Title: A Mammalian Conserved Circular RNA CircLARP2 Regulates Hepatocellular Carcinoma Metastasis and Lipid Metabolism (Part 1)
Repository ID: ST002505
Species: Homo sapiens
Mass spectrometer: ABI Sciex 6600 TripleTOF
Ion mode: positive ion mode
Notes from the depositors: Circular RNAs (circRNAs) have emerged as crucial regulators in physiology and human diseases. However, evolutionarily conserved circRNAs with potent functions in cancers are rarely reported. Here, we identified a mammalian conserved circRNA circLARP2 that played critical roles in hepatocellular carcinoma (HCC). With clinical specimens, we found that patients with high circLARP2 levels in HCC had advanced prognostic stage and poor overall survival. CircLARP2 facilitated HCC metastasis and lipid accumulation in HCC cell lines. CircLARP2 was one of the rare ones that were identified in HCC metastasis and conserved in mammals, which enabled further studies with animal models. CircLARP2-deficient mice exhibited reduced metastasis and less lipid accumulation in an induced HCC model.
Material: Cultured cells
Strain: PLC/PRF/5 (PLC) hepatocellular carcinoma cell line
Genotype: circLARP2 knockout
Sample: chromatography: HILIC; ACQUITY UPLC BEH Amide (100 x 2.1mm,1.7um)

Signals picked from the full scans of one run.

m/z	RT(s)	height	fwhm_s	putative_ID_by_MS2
297.990	243	3.0e4	3
215.047	243	2.0e4	5
166.949	244	8.9e4	5
264.927	245	5.3e4	5
362.904	246	4.7e4	5
176.874	247	3.3e4	10
120.079	249	2.2e5	5
270.109	249	8.1e4	4
232.154	249	7.5e4	4
543.007	249	4.2e4	4
211.036	249	2.5e4	4
241.998	249	5.7e5	6
437.950	249	1.6e5	6
188.070	249	1.0e5	4
166.085	249	1.0e5	6	Phenylalanine, C9H11NO2 [M+H]+
339.975	249	5.6e4	6
103.053	249	2.0e4	6
281.008	250	1.6e5	5
633.902	250	4.7e4	6
731.878	250	4.5e4	7
476.960	250	3.4e4	5
205.095	250	2.8e4	5
260.052	251	9.1e4	5
204.086	251	2.3e4	6
104.106	252	1.7e5	6
509.024	253	2.4e4	4
208.013	254	6.5e5	7
403.966	254	3.6e5	8
305.989	254	2.9e5	8
475.038	254	6.6e4	5
768.967	254	5.4e4	5
377.062	254	5.2e4	5
670.992	254	3.9e4	5
697.897	255	2.7e5	7
599.919	255	2.0e5	8
501.942	255	6.4e4	7
701.891	256	2.9e4	7
795.870	256	2.2e4	8
234.916	256	2.3e6	9
332.892	256	1.4e6	8
136.939	256	8.5e5	9
626.824	256	8.2e5	6
528.846	256	7.4e5	7
430.868	256	1.9e5	7
532.842	256	5.1e4	6
724.799	257	7.0e4	6
630.819	257	6.8e4	6
822.776	257	4.4e4	6
238.912	257	2.8e4	9
336.888	258	3.3e4	8
920.750	258	2.6e4	6
189.134	262	5.2e4	8	C7H17N4O2+
546.112	262	3.5e4	3
120.080	263	3.1e4	12
156.041	264	1.3e6	6
273.121	264	9.9e5	5
306.212	264	1.5e5	7
118.085	266	6.6e5	7
86.096	266	4.0e5	7	C5H12N+
132.101	266	3.5e5	7	C6H14NO2+
257.146	266	9.6e4	5
235.165	266	3.1e4	5
140.067	266	3.0e4	7
278.064	269	9.2e4	7
260.053	270	1.4e5	10
218.138	271	1.4e6	5
204.086	271	3.7e4	7	C8H14NO5+
159.064	271	3.7e4	5
256.092	271	2.4e4	5
186.075	271	2.2e4	8	C8H12NO4+
138.054	272	2.8e4	5
220.117	272	2.6e5	7	pantothenic acid, C9H17NO5 [M+H]+
244.078	272	4.0e4	9
202.107	272	2.0e4	7
258.073	273	1.9e5	7
242.099	273	8.7e4	5
150.057	276	1.3e5	9	Methionine, C5H11NO2S [M+H]+
133.031	276	1.1e5	9
104.052	276	3.6e4	9	C4H10NS+
120.101	277	4.8e4	13
137.070	278	1.1e6	10
162.075	283	2.5e5	5	C6H12NO4+
130.049	283	9.1e4	5
116.070	284	6.9e4	6	C5H10NO2+
84.043	284	4.6e4	5
145.049	284	3.1e4	5
222.013	284	4.1e4	6
237.987	286	3.7e5	4
437.010	286	5.5e4	3
225.968	286	3.0e4	4
433.940	287	7.5e4	4
335.964	287	7.3e4	4
176.874	287	5.1e4	6
727.869	287	4.0e4	4
629.894	287	3.7e4	4
626.824	291	1.0e6	7
528.847	291	8.8e5	7
430.870	291	2.4e5	7
724.799	291	8.9e4	7
630.820	291	8.8e4	7
